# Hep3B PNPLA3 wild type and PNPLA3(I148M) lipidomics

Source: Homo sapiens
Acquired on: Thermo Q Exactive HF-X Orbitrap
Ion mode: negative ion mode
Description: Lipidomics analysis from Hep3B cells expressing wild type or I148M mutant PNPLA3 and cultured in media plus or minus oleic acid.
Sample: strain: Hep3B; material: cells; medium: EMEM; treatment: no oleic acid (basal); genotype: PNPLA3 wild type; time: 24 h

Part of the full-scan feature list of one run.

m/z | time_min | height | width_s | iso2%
827.554 | 9.62 | 2.2e5 | 10 | -
733.504 | 9.62 | 2.1e5 | 10 | -
778.464 | 9.62 | 1.1e5 | 6 | -
775.615 | 9.62 | 6.4e4 | 11 | -
830.594 | 9.62 | 5.1e4 | 6 | -
893.535 | 9.64 | 1.6e5 | 10 | 48
780.518 | 9.64 | 1.2e5 | 12 | -
754.464 | 9.64 | 1.1e5 | 8 | -
978.492 | 9.64 | 6.2e4 | 19 | -
653.459 | 9.64 | 6.1e4 | 11 | -
220.877 | 9.64 | 5.3e4 | 28 | -
902.510 | 9.64 | 5.3e4 | 4 | -
795.519 | 9.65 | 2.8e5 | 9 | -
744.595 | 9.66 | 5.7e4 | 5 | -
904.487 | 9.66 | 5.5e4 | 7 | -
892.531 | 9.68 | 2.6e5 | 11 | -
239.059 | 9.68 | 1.7e5 | 6 | -
313.078 | 9.68 | 1.5e5 | 5 | -
901.505 | 9.68 | 1.2e5 | 8 | -
1020.222 | 9.68 | 1.1e5 | 5 | -
876.566 | 9.68 | 1.1e5 | 12 | -
812.544 | 9.68 | 8.2e4 | 12 | -
295.227 | 9.68 | 4.9e4 | 6 | -
297.047 | 9.68 | 4.8e4 | 4 | -
223.028 | 9.69 | 2.6e5 | 6 | -
854.496 | 9.69 | 1.7e5 | 8 | -
824.498 | 9.69 | 7.3e4 | 6 | -
686.511 | 9.69 | 6.5e4 | 6 | -
774.137 | 9.69 | 4.6e4 | 9 | -
715.512 | 9.71 | 1.4e5 | 27 | -
294.179 | 9.71 | 6.5e4 | 28 | -
763.603 | 9.73 | 2.3e5 | 20 | -
297.162 | 9.73 | 7.3e4 | 15 | -
993.493 | 9.74 | 2.5e5 | 6 | -
793.503 | 9.74 | 2.4e5 | 6 | -
1339.733 | 9.74 | 1.6e5 | 7 | -
1587.047 | 9.74 | 1.4e5 | 9 | 59
727.600 | 9.74 | 1.3e5 | 17 | -
681.615 | 9.74 | 1.1e5 | 16 | -
1038.659 | 9.74 | 9.7e4 | 7 | -
